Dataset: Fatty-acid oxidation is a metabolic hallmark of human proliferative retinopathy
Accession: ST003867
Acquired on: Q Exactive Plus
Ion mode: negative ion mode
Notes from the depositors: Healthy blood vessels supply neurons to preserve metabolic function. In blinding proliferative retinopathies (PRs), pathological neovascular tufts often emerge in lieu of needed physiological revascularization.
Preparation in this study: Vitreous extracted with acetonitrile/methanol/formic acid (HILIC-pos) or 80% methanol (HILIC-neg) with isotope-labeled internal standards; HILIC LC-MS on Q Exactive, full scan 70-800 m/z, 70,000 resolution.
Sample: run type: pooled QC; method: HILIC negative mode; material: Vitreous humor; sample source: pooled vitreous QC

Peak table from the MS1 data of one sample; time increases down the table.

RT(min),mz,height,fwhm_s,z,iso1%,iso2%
3.34,141.032,3.6e5,8,-,-,-
3.34,199.171,2.7e5,2,-,-,-
3.34,504.996,2.3e5,2,-,-,-
3.35,145.062,7.3e5,1,-,-,-
3.36,214.082,2.8e5,3,-,-,-
3.36,115.040,1.9e6,10,-,-,-
3.36,197.043,8.6e5,7,-,-,-
3.36,223.009,3.7e5,3,-,-,-
3.36,122.022,3.7e5,2,-,-,-
3.36,264.016,2.6e5,3,-,-,-
3.36,702.031,2.5e5,2,-,-,-
3.37,435.277,3.1e5,5,-,-,-
3.37,248.997,2.8e5,1,-,-,-
3.37,485.025,2.1e5,7,-,-,-
3.37,305.042,3.4e5,4,-,-,-
3.37,195.051,3.2e5,9,-,-,-
3.37,154.947,2.4e5,4,-,-,-
3.37,432.265,2.2e5,4,-,-,-
3.38,358.995,3.2e5,3,-,-,-
3.38,257.070,2.9e5,2,-,-,-
3.38,214.079,2.1e5,2,-,-,-
3.38,178.088,2.1e5,5,-,-,-
3.38,212.065,3.8e5,6,-,-,-
3.38,175.035,2.4e5,2,-,-,-
3.38,475.308,2.0e5,2,-,-,-
3.39,165.042,8.7e5,6,-,-,-
3.40,287.098,2.0e5,1,-,-,-
3.40,82.003,3.4e5,4,-,-,-
3.40,276.992,3.1e5,4,-,-,-
3.40,129.006,2.7e5,3,-,-,-
3.40,126.997,2.1e5,3,-,-,-
3.40,523.001,1.9e5,4,-,-,-
3.40,83.011,1.8e5,3,-,-,-
3.41,144.013,3.9e5,6,-,-,-
3.41,414.255,2.5e5,2,-,-,-
3.41,450.295,2.1e5,2,-,-,-
3.41,212.086,3.7e5,6,-,-,-
3.41,174.089,5.2e5,5,-,-,-
3.41,256.092,4.1e5,4,-,-,-
3.41,620.027,2.5e5,3,-,-,-
